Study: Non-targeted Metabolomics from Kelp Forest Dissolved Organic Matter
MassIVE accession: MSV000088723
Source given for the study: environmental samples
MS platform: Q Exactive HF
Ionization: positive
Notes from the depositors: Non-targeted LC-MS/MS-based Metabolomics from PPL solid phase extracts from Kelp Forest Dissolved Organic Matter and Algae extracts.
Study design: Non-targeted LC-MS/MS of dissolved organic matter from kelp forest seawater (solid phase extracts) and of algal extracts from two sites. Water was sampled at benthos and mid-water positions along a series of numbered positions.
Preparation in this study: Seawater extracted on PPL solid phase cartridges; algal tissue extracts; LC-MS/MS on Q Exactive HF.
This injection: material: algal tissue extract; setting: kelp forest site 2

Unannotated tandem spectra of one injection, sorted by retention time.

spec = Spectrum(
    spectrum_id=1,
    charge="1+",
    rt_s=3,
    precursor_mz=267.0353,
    mass_to_charge=np.array([73.0474,91.0578,229.0015,252.9832,267.0348,265.0196,227.0226,251.0041,211.0268,225.0417]),
    int=np.array([100,87,38,26,21,21,10,7,6,5])
)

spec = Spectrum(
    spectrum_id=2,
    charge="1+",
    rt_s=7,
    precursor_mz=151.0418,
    mass_to_charge=np.array([151.0408,95.0858,109.0649,105.0697,93.0549,100.9361,73.0472,81.0703,109.1015,75.0439]),
    int=np.array([100,91,87,72,62,56,52,51,50,43])
)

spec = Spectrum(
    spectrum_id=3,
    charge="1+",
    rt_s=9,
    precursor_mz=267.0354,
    mass_to_charge=np.array([73.0474,91.0578,229.0014,252.9831,265.0198,267.0351,227.0222,251.0042,211.0269,225.0421]),
    int=np.array([100,94,37,27,23,22,11,8,7,6])
)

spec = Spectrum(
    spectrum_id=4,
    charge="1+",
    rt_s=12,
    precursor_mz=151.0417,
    mass_to_charge=np.array([151.0413,95.0860,100.9363,93.0549,109.0652,123.0803,95.0496,81.0702,91.0581,73.0473]),
    int=np.array([100,48,39,36,36,31,30,28,27,26])
)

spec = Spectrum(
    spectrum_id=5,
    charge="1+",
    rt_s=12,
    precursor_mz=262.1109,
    mass_to_charge=np.array([239.0948,73.0474,91.0578,221.0849,239.0673,96.1067]),
    int=np.array([100,48,44,10,4,4])
)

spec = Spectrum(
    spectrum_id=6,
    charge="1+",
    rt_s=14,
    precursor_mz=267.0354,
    mass_to_charge=np.array([73.0474,91.0578,229.0014,252.9832,265.0193,267.0352,227.0222,225.0425,251.0047,211.0269]),
    int=np.array([100,86,34,24,23,22,12,7,7,7])
)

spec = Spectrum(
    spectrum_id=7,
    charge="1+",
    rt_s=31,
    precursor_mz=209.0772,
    mass_to_charge=np.array([186.0611,158.0663,176.0767,204.0716,162.9937,140.0557,168.0505,209.0772]),
    int=np.array([100,49,27,19,8,7,6,5])
)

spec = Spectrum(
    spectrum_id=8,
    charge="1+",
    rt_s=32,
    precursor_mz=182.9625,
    mass_to_charge=np.array([162.9938,134.9989,153.0095,116.9884,144.9830,98.9782,172.9787,160.0816,160.0644,105.0036]),
    int=np.array([100,52,34,18,10,10,9,5,5,4])
)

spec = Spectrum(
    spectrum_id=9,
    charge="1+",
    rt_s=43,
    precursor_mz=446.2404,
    mass_to_charge=np.array([74.0970,221.3433,57.0705,54.4841,94.2970,56.2566]),
    int=np.array([100,10,10,4,4,4])
)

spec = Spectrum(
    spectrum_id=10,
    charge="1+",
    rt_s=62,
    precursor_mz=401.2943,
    mass_to_charge=np.array([74.0971,224.2814,183.1620,61.9140,93.8787]),
    int=np.array([100,13,12,6,5])
)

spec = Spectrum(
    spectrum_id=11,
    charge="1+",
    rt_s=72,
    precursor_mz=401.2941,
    mass_to_charge=np.array([74.0970,218.2119,218.1871,303.3228,125.9065,198.7904,129.0084]),
    int=np.array([100,13,11,7,7,6,6])
)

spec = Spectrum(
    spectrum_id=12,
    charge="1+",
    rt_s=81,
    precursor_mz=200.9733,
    mass_to_charge=np.array([120.0572,200.9730,190.9848,192.9644,155.9753,177.9565,172.9747,91.0546,174.9544,128.1436]),
    int=np.array([100,46,15,10,7,6,4,3,3,3])
)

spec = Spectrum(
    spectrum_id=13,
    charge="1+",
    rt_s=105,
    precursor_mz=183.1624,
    mass_to_charge=np.array([74.0971,113.9641,155.9751,131.9744,72.9378,102.9488,132.9592,57.0706,159.9683,177.9566]),
    int=np.array([100,31,14,12,7,7,7,7,5,5])
)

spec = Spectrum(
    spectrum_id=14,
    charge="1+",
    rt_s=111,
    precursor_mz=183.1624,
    mass_to_charge=np.array([74.0970,113.9636,155.9754,57.0706,131.9747,177.9572,159.9694,132.9594,69.0344,123.0809]),
    int=np.array([100,23,13,10,8,8,6,6,5,5])
)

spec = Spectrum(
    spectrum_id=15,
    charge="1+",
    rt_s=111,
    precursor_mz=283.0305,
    mass_to_charge=np.array([268.9782,89.0603,266.9981,241.0889,113.9554,68.9868,95.0864]),
    int=np.array([100,37,16,8,7,7,7])
)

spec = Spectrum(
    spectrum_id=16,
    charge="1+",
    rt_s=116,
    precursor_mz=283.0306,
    mass_to_charge=np.array([268.9778,89.0603,266.9980,79.0354,201.8979]),
    int=np.array([100,53,10,8,7])
)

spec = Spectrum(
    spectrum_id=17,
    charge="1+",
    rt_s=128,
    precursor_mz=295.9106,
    mass_to_charge=np.array([278.8838,199.9655,197.9676]),
    int=np.array([100,35,33])
)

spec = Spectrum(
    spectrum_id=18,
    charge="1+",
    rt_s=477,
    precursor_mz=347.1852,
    mass_to_charge=np.array([315.1582,187.0751,219.1017,347.1834,186.1040,269.1526,224.2755,199.0754,329.1742,213.0908]),
    int=np.array([100,82,59,54,18,17,12,11,9,7])
)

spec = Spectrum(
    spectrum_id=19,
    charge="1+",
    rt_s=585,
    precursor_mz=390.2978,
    mass_to_charge=np.array([390.2993,74.0971,303.3167,186.0852,333.2132,323.0395]),
    int=np.array([100,10,4,4,3,3])
)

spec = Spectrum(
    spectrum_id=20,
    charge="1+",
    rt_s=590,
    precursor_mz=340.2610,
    mass_to_charge=np.array([74.0970,98.9845,57.0707,303.3288,155.0469,326.2563,144.0175,94.0001,127.9036]),
    int=np.array([100,36,12,10,6,3,3,3,3])
)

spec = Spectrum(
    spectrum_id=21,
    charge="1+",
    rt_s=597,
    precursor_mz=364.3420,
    mass_to_charge=np.array([74.0970,219.4201,57.0707,95.2809,99.1637,60.5684]),
    int=np.array([100,21,12,5,5,5])
)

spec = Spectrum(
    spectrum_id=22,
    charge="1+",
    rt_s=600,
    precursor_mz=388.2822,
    mass_to_charge=np.array([388.2826,74.0971,89.0600,217.7619,367.6816,313.1457,54.0567]),
    int=np.array([100,14,9,4,4,4,4])
)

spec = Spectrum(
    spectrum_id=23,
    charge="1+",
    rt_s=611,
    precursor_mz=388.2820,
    mass_to_charge=np.array([388.2827,74.0970,217.2745,303.3283,197.9240,76.9480,54.8930,76.0099]),
    int=np.array([100,11,8,7,4,3,3,3])
)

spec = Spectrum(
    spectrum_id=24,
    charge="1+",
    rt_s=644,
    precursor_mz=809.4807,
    mass_to_charge=np.array([184.0734,809.4791,185.0769,86.0969,517.2783,124.9999,186.0779,533.2702,60.0815,87.1002]),
    int=np.array([100,26,18,17,10,9,7,6,4,3])
)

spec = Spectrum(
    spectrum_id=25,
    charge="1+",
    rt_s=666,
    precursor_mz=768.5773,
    mass_to_charge=np.array([74.0970,184.0733,57.0706,216.9100,86.0970]),
    int=np.array([100,12,12,2,2])
)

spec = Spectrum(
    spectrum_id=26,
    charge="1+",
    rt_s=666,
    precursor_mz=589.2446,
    mass_to_charge=np.array([589.2438,513.2282,457.2386,485.2336,545.2544,529.2231,483.2202,486.2435,484.2335,498.2047]),
    int=np.array([100,29,24,23,15,14,9,9,8,6])
)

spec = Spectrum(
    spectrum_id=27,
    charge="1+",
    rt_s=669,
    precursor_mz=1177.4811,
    mass_to_charge=np.array([589.2432,590.2475,591.2502,588.2313,513.2285,485.2332,587.2297,457.2374,529.2236,545.2533]),
    int=np.array([100,43,23,22,17,15,12,9,9,9])
)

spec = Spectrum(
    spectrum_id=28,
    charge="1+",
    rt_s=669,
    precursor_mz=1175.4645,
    mass_to_charge=np.array([589.2422,587.2289,588.2315,513.2274,483.2175,511.2127,484.2254,485.2325,545.2521,457.2363]),
    int=np.array([100,64,43,17,13,13,12,12,10,8])
)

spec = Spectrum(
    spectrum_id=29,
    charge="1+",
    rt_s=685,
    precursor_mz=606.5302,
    mass_to_charge=np.array([74.0970,216.9409,547.2712,459.2166,303.3164,57.0707,461.2310,460.2221,519.2427,165.0522]),
    int=np.array([100,38,34,27,9,8,8,7,7,5])
)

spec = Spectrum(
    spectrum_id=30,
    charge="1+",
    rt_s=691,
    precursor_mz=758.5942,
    mass_to_charge=np.array([74.0970,184.0734,57.0706,289.2154,307.2267,86.0967,75.1002,137.0960,185.0773,133.1007]),
    int=np.array([100,25,11,7,6,5,4,4,3,2])
)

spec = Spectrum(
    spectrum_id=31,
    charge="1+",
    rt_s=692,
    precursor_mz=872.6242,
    mass_to_charge=np.array([74.0970,594.2786,593.2737,534.2579,533.2545,460.2221,592.2674,461.2292,459.2164,462.2354]),
    int=np.array([100,59,54,48,33,12,12,10,7,5])
)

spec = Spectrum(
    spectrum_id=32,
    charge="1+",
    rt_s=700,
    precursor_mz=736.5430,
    mass_to_charge=np.array([74.0970,57.0706,495.2658,551.3245,439.2041,383.1416,607.3902]),
    int=np.array([100,11,10,7,6,4,3])
)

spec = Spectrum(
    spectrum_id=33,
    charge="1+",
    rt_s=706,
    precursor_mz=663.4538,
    mass_to_charge=np.array([495.2659,439.2039,383.1401,327.0779,551.3280,57.0706,607.3899,303.3326,251.0464,55.0285]),
    int=np.array([100,66,48,36,35,20,8,7,4,4])
)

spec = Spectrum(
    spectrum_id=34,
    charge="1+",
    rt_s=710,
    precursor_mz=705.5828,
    mass_to_charge=np.array([705.5836,184.0736,303.3306,185.0759,74.0969,189.8537,183.0976]),
    int=np.array([100,20,11,6,5,4,4])
)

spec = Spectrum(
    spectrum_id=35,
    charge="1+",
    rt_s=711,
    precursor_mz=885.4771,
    mass_to_charge=np.array([885.4682,583.2520,547.2339,329.0278,629.2354,270.9859,607.2543,657.3430,347.1969,579.2479]),
    int=np.array([100,70,41,36,31,21,20,10,10,6])
)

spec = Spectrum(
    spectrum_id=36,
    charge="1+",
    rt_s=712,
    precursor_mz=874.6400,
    mass_to_charge=np.array([74.0970,595.2798,594.2774,535.2616,596.2865,534.2569,536.2629,593.2717,461.2240,460.2205]),
    int=np.array([100,16,12,11,8,7,6,3,3,2])
)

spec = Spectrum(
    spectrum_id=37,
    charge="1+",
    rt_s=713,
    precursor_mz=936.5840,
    mass_to_charge=np.array([637.4803,74.0970,399.2498,325.2129,353.2653,313.2750,625.2721,822.6538,639.7079,115.0370]),
    int=np.array([100,13,13,8,5,5,4,4,3,3])
)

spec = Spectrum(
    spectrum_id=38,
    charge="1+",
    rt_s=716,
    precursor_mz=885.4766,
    mass_to_charge=np.array([885.4747,583.2518,329.0274,629.2362,270.9858,347.1961,547.2354,288.9965,301.2108,593.2765]),
    int=np.array([100,75,36,29,23,9,7,5,5,4])
)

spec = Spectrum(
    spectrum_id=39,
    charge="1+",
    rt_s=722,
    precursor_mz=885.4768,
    mass_to_charge=np.array([885.4762,583.2523,329.0275,629.2366,270.9857,347.1951,288.9962,198.9649,301.2116,286.9810]),
    int=np.array([100,71,35,31,21,9,6,5,5,3])
)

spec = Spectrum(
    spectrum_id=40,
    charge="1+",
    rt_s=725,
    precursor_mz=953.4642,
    mass_to_charge=np.array([885.4768,583.2519,629.2383,329.0282,270.9859,347.1965,303.3094,301.2102,303.3480,345.0216]),
    int=np.array([100,58,23,21,15,8,4,3,3,3])
)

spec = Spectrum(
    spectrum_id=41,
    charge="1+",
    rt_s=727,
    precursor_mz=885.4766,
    mass_to_charge=np.array([885.4762,583.2520,329.0276,629.2366,270.9857,347.1960,198.9649,288.9967,301.2108,228.9752]),
    int=np.array([100,75,38,33,26,11,7,6,4,4])
)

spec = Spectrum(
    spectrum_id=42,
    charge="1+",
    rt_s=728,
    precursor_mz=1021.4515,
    mass_to_charge=np.array([885.4766,583.2534,329.0284,629.2346,270.9849,303.3351,148.9265,347.1952,345.0250,74.0969]),
    int=np.array([100,43,23,22,12,6,6,6,6,5])
)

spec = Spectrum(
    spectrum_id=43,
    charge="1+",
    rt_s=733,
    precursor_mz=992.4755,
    mass_to_charge=np.array([885.4761,583.2526,329.0273,629.2336,148.9257,270.9867,345.0234,347.1961,303.3153,74.0973]),
    int=np.array([100,56,21,20,11,11,10,8,7,5])
)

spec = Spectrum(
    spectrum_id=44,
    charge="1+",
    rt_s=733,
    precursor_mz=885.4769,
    mass_to_charge=np.array([885.4764,583.2522,329.0276,629.2361,270.9857,347.1951,288.9963,198.9649,301.2118,286.9806]),
    int=np.array([100,69,34,28,23,9,6,6,4,4])
)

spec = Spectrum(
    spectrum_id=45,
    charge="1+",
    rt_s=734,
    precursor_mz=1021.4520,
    mass_to_charge=np.array([885.4773,583.2519,629.2358,329.0263,270.9850,303.3399,345.0214,347.1963,148.9265,885.2812]),
    int=np.array([100,42,20,15,14,10,6,5,5,4])
)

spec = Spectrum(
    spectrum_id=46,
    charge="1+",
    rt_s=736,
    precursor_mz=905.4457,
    mass_to_charge=np.array([905.4452,603.2209,329.0277,629.2371,270.9859,347.1960,303.3154,321.1807,198.9648,168.9552]),
    int=np.array([100,67,40,35,23,12,6,5,5,4])
)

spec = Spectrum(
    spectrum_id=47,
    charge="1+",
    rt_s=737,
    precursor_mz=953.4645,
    mass_to_charge=np.array([885.4772,583.2524,329.0279,629.2358,270.9858,347.1933,198.9652,301.2104,288.9963,303.3365]),
    int=np.array([100,53,21,19,14,6,4,3,3,3])
)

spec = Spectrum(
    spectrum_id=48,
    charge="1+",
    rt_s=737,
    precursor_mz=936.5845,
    mass_to_charge=np.array([637.4799,74.0969,399.2480,313.2718,727.7079,199.0561,454.5461,240.0712,594.4702,400.7433]),
    int=np.array([100,12,12,9,4,4,4,4,3,3])
)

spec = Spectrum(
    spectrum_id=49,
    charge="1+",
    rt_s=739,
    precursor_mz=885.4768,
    mass_to_charge=np.array([885.4762,583.2521,329.0277,629.2357,270.9858,347.1956,288.9958,301.2117,198.9646,286.9803]),
    int=np.array([100,73,33,30,21,9,6,4,4,4])
)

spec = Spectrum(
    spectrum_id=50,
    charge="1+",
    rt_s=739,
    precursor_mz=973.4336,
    mass_to_charge=np.array([905.4455,603.2214,629.2377,329.0289,270.9861,321.1801,303.3141,347.1958,288.9982,687.8634]),
    int=np.array([100,55,34,26,18,8,6,5,4,3])
)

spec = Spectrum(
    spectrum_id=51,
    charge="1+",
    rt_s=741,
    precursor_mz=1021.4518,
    mass_to_charge=np.array([885.4762,583.2525,329.0273,629.2338,270.9858,148.9254,74.0970,345.0225,303.3455,303.3081]),
    int=np.array([100,43,18,18,14,8,8,7,7,6])
)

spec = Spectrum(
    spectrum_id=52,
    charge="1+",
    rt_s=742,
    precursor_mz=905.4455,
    mass_to_charge=np.array([905.4450,603.2208,629.2365,329.0274,270.9860,347.1957,321.1796,198.9648,288.9960,286.9792]),
    int=np.array([100,77,46,46,30,13,10,9,7,5])
)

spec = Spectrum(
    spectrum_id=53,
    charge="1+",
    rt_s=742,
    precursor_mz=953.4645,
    mass_to_charge=np.array([885.4767,583.2514,329.0281,629.2364,270.9854,347.1948,288.9954,303.3415,345.0233,198.9641]),
    int=np.array([100,54,25,23,17,7,3,3,3,2])
)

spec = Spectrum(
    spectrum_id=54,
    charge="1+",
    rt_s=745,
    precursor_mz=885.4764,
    mass_to_charge=np.array([885.4764,583.2520,329.0275,629.2359,270.9856,347.1961,659.4557,198.9646,288.9955,301.2110]),
    int=np.array([100,72,37,31,22,9,6,5,5,5])
)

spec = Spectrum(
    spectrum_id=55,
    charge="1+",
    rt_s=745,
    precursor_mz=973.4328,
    mass_to_charge=np.array([905.4456,603.2209,629.2357,329.0270,270.9857,347.1955,321.1794,288.9963,198.9647,286.9798]),
    int=np.array([100,48,25,25,13,7,4,4,3,3])
)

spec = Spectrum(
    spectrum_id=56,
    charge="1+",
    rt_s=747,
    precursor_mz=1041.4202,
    mass_to_charge=np.array([905.4439,603.2198,329.0281,629.2328,216.9752,270.9857,216.9486,345.0237,148.9257,303.3403]),
    int=np.array([100,39,22,21,16,13,8,7,6,6])
)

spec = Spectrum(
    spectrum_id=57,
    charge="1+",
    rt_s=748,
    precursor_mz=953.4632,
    mass_to_charge=np.array([885.4778,583.2524,329.0268,629.2365,749.5223,270.9863,347.1958,303.3343,521.3086,301.2085]),
    int=np.array([100,50,22,22,15,15,7,6,6,5])
)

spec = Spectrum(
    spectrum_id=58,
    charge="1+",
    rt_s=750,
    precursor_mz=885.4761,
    mass_to_charge=np.array([885.4766,583.2521,329.0276,629.2366,270.9858,347.1955,659.4530,288.9961,198.9649,301.2112]),
    int=np.array([100,76,36,31,25,11,7,6,5,5])
)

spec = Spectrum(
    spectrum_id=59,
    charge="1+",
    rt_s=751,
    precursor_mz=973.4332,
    mass_to_charge=np.array([905.4449,603.2205,629.2356,329.0276,270.9859,347.1964,321.1792,288.9969,905.2397,198.9644]),
    int=np.array([100,50,30,24,17,7,5,4,4,3])
)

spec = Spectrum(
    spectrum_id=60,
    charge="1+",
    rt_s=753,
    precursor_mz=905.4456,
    mass_to_charge=np.array([905.4452,603.2206,329.0273,629.2358,270.9857,347.1946,321.1790,288.9968,198.9646,286.9792]),
    int=np.array([100,62,37,32,23,8,6,5,5,3])
)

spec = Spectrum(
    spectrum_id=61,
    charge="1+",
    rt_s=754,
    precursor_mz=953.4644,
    mass_to_charge=np.array([885.4767,583.2519,629.2363,329.0275,270.9853,347.1953,288.9973,303.3353,301.2113,198.9650]),
    int=np.array([100,43,24,21,13,7,4,3,2,2])
)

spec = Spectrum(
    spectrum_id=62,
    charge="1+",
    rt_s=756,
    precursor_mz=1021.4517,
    mass_to_charge=np.array([885.4760,583.2522,629.2383,329.0274,270.9849,345.0222,303.3172,148.9251,885.2809,347.1955]),
    int=np.array([100,49,21,17,14,9,6,6,6,5])
)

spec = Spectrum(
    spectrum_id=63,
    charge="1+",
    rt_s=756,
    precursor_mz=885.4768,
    mass_to_charge=np.array([885.4764,583.2521,329.0275,629.2363,270.9858,347.1962,288.9971,198.9648,286.9806,301.2116]),
    int=np.array([100,66,30,26,21,8,5,4,4,3])
)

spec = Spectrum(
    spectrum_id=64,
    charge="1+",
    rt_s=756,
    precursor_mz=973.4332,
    mass_to_charge=np.array([905.4449,603.2206,629.2356,329.0277,270.9857,303.3226,321.1795,347.1979,905.2397,288.9971]),
    int=np.array([100,52,31,26,18,6,4,4,3,3])
)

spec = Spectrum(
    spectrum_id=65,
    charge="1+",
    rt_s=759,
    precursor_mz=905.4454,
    mass_to_charge=np.array([905.4452,603.2211,329.0276,629.2365,270.9858,347.1957,321.1801,288.9951,198.9650,286.9816]),
    int=np.array([100,58,35,34,20,8,6,5,5,4])
)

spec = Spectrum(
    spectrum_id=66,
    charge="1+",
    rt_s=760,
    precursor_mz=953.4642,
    mass_to_charge=np.array([885.4761,583.2515,629.2358,329.0273,270.9857,347.1957,198.9653,288.9958,345.0212]),
    int=np.array([100,49,20,18,11,4,3,3,2])
)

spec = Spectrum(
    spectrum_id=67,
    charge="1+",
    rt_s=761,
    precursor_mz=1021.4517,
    mass_to_charge=np.array([885.4770,583.2510,629.2349,329.0269,270.9859,345.0213,148.9257,303.3289,347.1942,885.2817]),
    int=np.array([100,48,20,19,14,7,6,6,5,4])
)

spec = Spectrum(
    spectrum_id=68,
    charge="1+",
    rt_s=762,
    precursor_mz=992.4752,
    mass_to_charge=np.array([885.4774,583.2524,629.2429,270.9856,329.0279,345.0231,148.9256,74.0972,347.1950,283.1811]),
    int=np.array([100,47,22,15,14,11,11,6,5,4])
)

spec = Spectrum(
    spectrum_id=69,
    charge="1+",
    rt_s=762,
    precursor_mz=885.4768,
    mass_to_charge=np.array([885.4749,583.2518,329.0274,629.2364,270.9856,347.1954,198.9647,288.9952,301.2108,286.9802]),
    int=np.array([100,73,34,30,21,10,5,5,4,3])
)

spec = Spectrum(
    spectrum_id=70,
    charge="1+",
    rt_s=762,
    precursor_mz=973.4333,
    mass_to_charge=np.array([905.4448,603.2204,629.2351,329.0282,270.9852,303.3207,347.1938,321.1797,198.9649,288.9962]),
    int=np.array([100,48,28,24,16,9,7,5,5,5])
)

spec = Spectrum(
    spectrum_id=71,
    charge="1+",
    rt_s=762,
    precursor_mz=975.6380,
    mass_to_charge=np.array([975.6374,813.5856,907.4440,605.2210,329.0276,906.4274,631.2424,204.8288]),
    int=np.array([100,25,16,5,3,3,3,2])
)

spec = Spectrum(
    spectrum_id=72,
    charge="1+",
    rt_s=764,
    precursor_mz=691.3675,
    mass_to_charge=np.array([691.3663,571.4171,303.3264,134.0564]),
    int=np.array([100,21,12,4])
)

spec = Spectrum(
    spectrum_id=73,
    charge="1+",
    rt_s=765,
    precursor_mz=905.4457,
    mass_to_charge=np.array([905.4446,603.2213,629.2356,329.0273,270.9859,347.1956,321.1803,288.9971,303.3110,303.3470]),
    int=np.array([100,62,37,34,22,10,6,5,3,3])
)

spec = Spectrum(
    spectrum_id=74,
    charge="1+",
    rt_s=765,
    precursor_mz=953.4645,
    mass_to_charge=np.array([885.4765,583.2521,629.2354,329.0278,270.9855,347.1944,288.9971,301.2119,198.9649,345.0213]),
    int=np.array([100,59,25,21,14,7,3,3,3,3])
)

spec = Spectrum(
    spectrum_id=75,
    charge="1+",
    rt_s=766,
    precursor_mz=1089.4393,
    mass_to_charge=np.array([885.4766,583.2517,629.2360,329.0268,270.9857,148.9256,885.2839,345.0213,347.1913,884.5405]),
    int=np.array([100,35,15,13,11,5,4,3,3,3])
)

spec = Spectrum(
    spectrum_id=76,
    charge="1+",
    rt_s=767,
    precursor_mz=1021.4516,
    mass_to_charge=np.array([885.4766,583.2520,629.2358,329.0278,270.9853,218.1077,347.1939,148.9253,345.0222,583.1569]),
    int=np.array([100,46,22,19,11,10,7,5,5,3])
)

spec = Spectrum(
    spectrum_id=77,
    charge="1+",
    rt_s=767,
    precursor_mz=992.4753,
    mass_to_charge=np.array([885.4764,583.2505,629.2382,329.0266,148.9263,270.9857,345.0211,347.1955,288.9965,74.0968]),
    int=np.array([100,51,22,21,15,14,10,5,5,5])
)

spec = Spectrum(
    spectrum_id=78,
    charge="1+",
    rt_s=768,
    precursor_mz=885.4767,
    mass_to_charge=np.array([885.4752,583.2521,329.0276,629.2361,270.9858,347.1954,288.9965,301.2111,198.9645,286.9812]),
    int=np.array([100,78,39,32,24,10,6,5,5,4])
)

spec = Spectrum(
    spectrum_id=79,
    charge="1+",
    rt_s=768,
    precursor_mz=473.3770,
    mass_to_charge=np.array([74.0971,218.5477,303.3349,69.4529,70.3952,52.2307]),
    int=np.array([100,28,8,6,6,5])
)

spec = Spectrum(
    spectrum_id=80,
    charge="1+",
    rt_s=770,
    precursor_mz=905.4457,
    mass_to_charge=np.array([905.4456,603.2222,329.0281,629.2356,270.9857,347.1954,321.1811,198.9647,288.9974,303.3490]),
    int=np.array([100,65,42,38,30,9,8,7,7,5])
)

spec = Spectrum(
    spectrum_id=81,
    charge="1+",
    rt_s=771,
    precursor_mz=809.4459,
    mass_to_charge=np.array([809.4448,581.2361,555.2209,184.0729,270.9853,329.0273,265.9624,226.9518,303.3239,90.9772]),
    int=np.array([100,42,41,30,23,23,19,18,12,11])
)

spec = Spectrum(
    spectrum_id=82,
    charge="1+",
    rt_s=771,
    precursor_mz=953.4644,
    mass_to_charge=np.array([885.4765,583.2517,629.2363,329.0279,270.9856,347.1958,288.9964,301.2115,198.9655]),
    int=np.array([100,60,25,23,16,7,4,3,2])
)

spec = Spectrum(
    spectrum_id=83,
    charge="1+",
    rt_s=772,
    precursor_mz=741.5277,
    mass_to_charge=np.array([741.5269,655.4907,129.9875,569.4544,265.9627,90.9770,226.9512,158.9644,197.9762,354.3392]),
    int=np.array([100,42,10,8,7,7,7,5,3,2])
)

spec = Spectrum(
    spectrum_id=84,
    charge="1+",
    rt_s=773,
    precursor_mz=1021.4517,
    mass_to_charge=np.array([885.4760,583.2518,629.2352,329.0285,270.9853,345.0218,148.9258,347.1955,303.3307,288.9955]),
    int=np.array([100,37,15,14,8,6,5,5,4,3])
)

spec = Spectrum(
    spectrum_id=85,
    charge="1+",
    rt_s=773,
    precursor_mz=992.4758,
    mass_to_charge=np.array([885.4768,583.2519,329.0266,629.2381,270.9856,345.0232,148.9258,347.1942,74.0969,198.9645]),
    int=np.array([100,51,24,24,16,13,12,9,7,5])
)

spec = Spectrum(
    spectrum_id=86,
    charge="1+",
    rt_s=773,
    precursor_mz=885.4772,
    mass_to_charge=np.array([885.4766,583.2521,329.0276,629.2363,270.9859,347.1956,288.9964,198.9650,301.2110,286.9808]),
    int=np.array([100,73,40,32,24,9,6,6,5,4])
)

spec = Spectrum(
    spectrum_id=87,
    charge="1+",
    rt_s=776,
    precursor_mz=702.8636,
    mass_to_charge=np.array([226.9513,90.9771,158.9644,303.3301,89.0601,136.0658,473.1834,50.9576,275.1199,250.1849]),
    int=np.array([100,66,52,10,5,4,4,4,4,4])
)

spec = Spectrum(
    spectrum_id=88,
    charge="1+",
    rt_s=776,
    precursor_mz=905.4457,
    mass_to_charge=np.array([905.4453,603.2198,329.0273,629.2374,270.9872,321.1808,347.1967,303.3448,837.4499,303.3045]),
    int=np.array([100,68,43,41,31,10,9,9,7,7])
)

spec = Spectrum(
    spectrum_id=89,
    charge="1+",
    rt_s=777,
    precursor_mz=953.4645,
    mass_to_charge=np.array([885.4767,583.2521,629.2359,329.0276,270.9855,347.1961,288.9956,198.9645,301.2113,148.9251]),
    int=np.array([100,50,24,23,13,6,3,3,2,2])
)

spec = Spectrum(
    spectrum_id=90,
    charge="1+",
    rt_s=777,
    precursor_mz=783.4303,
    mass_to_charge=np.array([783.4286,184.0736,555.2198,329.0275,583.2515,270.9863,527.1878,86.0968,146.9822,273.1786]),
    int=np.array([100,54,42,22,19,19,17,16,10,8])
)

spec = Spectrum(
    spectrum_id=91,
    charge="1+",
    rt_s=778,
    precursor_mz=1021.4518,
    mass_to_charge=np.array([885.4771,583.2526,629.2344,329.0276,270.9856,148.9257,345.0224,347.1959,288.9969,885.2798]),
    int=np.array([100,45,20,19,12,9,7,6,4,4])
)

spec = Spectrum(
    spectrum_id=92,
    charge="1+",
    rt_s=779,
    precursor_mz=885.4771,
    mass_to_charge=np.array([885.4763,583.2521,329.0274,629.2363,270.9858,347.1951,288.9967,198.9648,301.2106,286.9815]),
    int=np.array([100,74,35,31,24,9,6,5,4,4])
)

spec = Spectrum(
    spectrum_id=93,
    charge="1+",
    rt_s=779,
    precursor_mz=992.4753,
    mass_to_charge=np.array([885.4763,583.2517,629.2299,329.0287,148.9259,270.9864,345.0218,347.1952,74.0971,336.9641]),
    int=np.array([100,52,22,22,13,12,12,8,5,4])
)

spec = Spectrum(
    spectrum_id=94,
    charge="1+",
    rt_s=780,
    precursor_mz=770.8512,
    mass_to_charge=np.array([226.9516,90.9771,158.9645,362.9252,74.0971,716.1966,303.3210]),
    int=np.array([100,60,55,11,7,5,5])
)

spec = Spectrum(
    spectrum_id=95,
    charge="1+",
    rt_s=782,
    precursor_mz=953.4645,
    mass_to_charge=np.array([885.4761,583.2519,629.2369,329.0278,270.9856,347.1949,288.9959,301.2107,303.3232,198.9642]),
    int=np.array([100,47,23,20,12,7,4,3,3,3])
)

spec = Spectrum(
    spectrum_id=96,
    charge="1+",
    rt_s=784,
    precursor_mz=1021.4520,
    mass_to_charge=np.array([885.4766,583.2523,629.2337,329.0280,270.9859,347.1954,148.9256,885.2809,345.0242,286.9816]),
    int=np.array([100,44,22,20,9,7,7,5,4,3])
)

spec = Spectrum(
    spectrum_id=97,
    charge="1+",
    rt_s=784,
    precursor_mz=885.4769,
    mass_to_charge=np.array([885.4762,583.2518,329.0273,629.2361,270.9856,347.1955,288.9959,301.2103,198.9646,286.9805]),
    int=np.array([100,65,32,28,20,10,4,4,4,3])
)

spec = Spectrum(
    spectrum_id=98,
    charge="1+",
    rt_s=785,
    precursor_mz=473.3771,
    mass_to_charge=np.array([74.0970,303.3341,64.9783,411.7167,139.1722,415.4693,99.9953,351.7334,319.6688,83.0120]),
    int=np.array([100,28,20,18,16,16,15,14,13,13])
)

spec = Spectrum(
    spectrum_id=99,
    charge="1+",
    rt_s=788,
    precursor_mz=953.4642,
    mass_to_charge=np.array([885.4761,583.2518,629.2366,329.0275,270.9857,347.1954,218.1884,198.9640,288.9957,301.2101]),
    int=np.array([100,47,21,19,13,5,5,3,3,2])
)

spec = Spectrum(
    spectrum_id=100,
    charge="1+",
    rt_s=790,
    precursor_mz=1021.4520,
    mass_to_charge=np.array([885.4764,583.2520,329.0267,629.2359,270.9860,345.0202,885.2792,148.9255,347.1961,288.9954]),
    int=np.array([100,48,20,17,14,7,4,4,3,3])
)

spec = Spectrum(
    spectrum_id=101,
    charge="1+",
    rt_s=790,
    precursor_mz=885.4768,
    mass_to_charge=np.array([885.4766,583.2522,329.0275,629.2373,270.9853,347.1952,288.9970,198.9650,301.2128,286.9812]),
    int=np.array([100,69,33,27,19,8,5,5,4,3])
)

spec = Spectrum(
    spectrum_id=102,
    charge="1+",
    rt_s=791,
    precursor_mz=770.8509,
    mass_to_charge=np.array([226.9515,158.9641,90.9771,303.3357,362.9254,226.9760,184.0732,74.0967,209.1837,190.0809]),
    int=np.array([100,60,56,8,7,6,4,3,3,3])
)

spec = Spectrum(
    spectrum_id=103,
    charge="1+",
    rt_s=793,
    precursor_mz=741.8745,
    mass_to_charge=np.array([129.9877,265.9622,226.9512,90.9770,158.9644,197.9751,303.3460,62.9822,494.5410,217.9490]),
    int=np.array([100,78,64,63,49,19,14,8,6,6])
)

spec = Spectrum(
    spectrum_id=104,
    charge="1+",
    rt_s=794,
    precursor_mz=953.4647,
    mass_to_charge=np.array([885.4763,583.2520,629.2354,329.0277,270.9861,347.1962,288.9966,218.1632,218.1874,198.9649]),
    int=np.array([100,58,22,22,17,7,4,4,3,3])
)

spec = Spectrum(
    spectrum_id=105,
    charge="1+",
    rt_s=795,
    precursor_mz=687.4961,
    mass_to_charge=np.array([687.4958,303.3380,383.2551,327.2292,125.0122,231.1149,86.9230]),
    int=np.array([100,15,13,7,6,5,5])
)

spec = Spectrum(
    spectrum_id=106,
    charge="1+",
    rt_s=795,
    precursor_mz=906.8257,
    mass_to_charge=np.array([226.9516,158.9642,90.9771,362.9272,430.9168,329.0260,294.9380,74.0969,591.3751,604.2184]),
    int=np.array([100,48,35,17,10,9,7,6,6,6])
)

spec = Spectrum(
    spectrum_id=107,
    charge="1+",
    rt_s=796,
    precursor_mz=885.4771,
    mass_to_charge=np.array([885.4761,583.2519,329.0277,629.2369,270.9858,347.1964,198.9648,288.9978,286.9810,301.2129]),
    int=np.array([100,79,40,34,30,9,7,6,5,4])
)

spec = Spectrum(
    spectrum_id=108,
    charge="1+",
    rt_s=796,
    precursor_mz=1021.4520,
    mass_to_charge=np.array([885.4775,583.2523,629.2379,329.0268,270.9857,148.9258,345.0215,347.1947,288.9937,434.1576]),
    int=np.array([100,38,21,16,11,7,6,6,4,3])
)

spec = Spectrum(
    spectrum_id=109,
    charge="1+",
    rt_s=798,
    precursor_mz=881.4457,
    mass_to_charge=np.array([881.4451,603.2207,605.2377,329.0279,270.9863,323.1950,321.1796,288.9953,198.9641,184.0726]),
    int=np.array([100,65,44,41,22,8,8,8,7,5])
)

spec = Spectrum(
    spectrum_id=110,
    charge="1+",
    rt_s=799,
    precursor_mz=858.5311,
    mass_to_charge=np.array([751.5325,523.3254,469.2767,85.0289,303.3122,73.0289,751.6877,97.0290,91.0393,95.0861]),
    int=np.array([100,19,11,5,4,4,4,4,3,3])
)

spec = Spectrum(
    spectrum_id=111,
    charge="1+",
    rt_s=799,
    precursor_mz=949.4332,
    mass_to_charge=np.array([881.4456,603.2200,605.2348,329.0277,270.9858,590.3255,631.5004,647.4156,945.4597,97.9359]),
    int=np.array([100,40,22,19,18,5,5,5,5,4])
)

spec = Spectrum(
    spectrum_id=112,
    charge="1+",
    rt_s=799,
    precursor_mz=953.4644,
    mass_to_charge=np.array([885.4775,583.2527,329.0276,629.2372,270.9864,347.1963,288.9987,303.3151,555.8475,891.8405]),
    int=np.array([100,61,25,22,15,8,5,5,4,3])
)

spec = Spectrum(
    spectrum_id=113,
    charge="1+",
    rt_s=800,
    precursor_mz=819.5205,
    mass_to_charge=np.array([751.5325,523.3239,469.2770,91.0394,85.0289,97.0288,61.0291,73.0289,95.0860,259.0796]),
    int=np.array([100,23,12,5,4,4,4,4,3,2])
)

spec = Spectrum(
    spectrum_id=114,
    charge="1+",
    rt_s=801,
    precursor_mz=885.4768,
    mass_to_charge=np.array([885.4760,583.2521,329.0274,629.2357,270.9857,347.1963,288.9953,547.2292,607.2529,198.9651]),
    int=np.array([100,79,41,31,28,9,7,7,6,6])
)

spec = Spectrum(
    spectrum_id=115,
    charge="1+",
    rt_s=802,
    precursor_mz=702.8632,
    mass_to_charge=np.array([226.9515,90.9771,158.9642,362.9252,308.9659,105.8454,341.1581]),
    int=np.array([100,82,55,4,3,3,3])
)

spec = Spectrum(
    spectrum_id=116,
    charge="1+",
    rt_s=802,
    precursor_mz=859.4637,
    mass_to_charge=np.array([633.4496,752.5319,375.2488,373.2349,355.2239,146.9818,436.2786,357.2401,81.0701,177.8279]),
    int=np.array([100,41,16,13,9,6,5,5,5,5])
)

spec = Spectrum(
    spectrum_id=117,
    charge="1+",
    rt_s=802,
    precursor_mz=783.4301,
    mass_to_charge=np.array([783.4290,184.0733,583.2505,555.2203,329.0273,527.1868,270.9858,86.0967,146.9816,185.0768]),
    int=np.array([100,72,38,29,25,22,20,15,12,9])
)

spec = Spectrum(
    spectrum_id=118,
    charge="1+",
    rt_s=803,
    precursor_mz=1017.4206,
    mass_to_charge=np.array([881.4465,603.2208,605.2368,329.0261,270.9852,345.0247,813.5772,198.9641,97.9359,990.5849]),
    int=np.array([100,38,28,15,13,7,5,5,4,4])
)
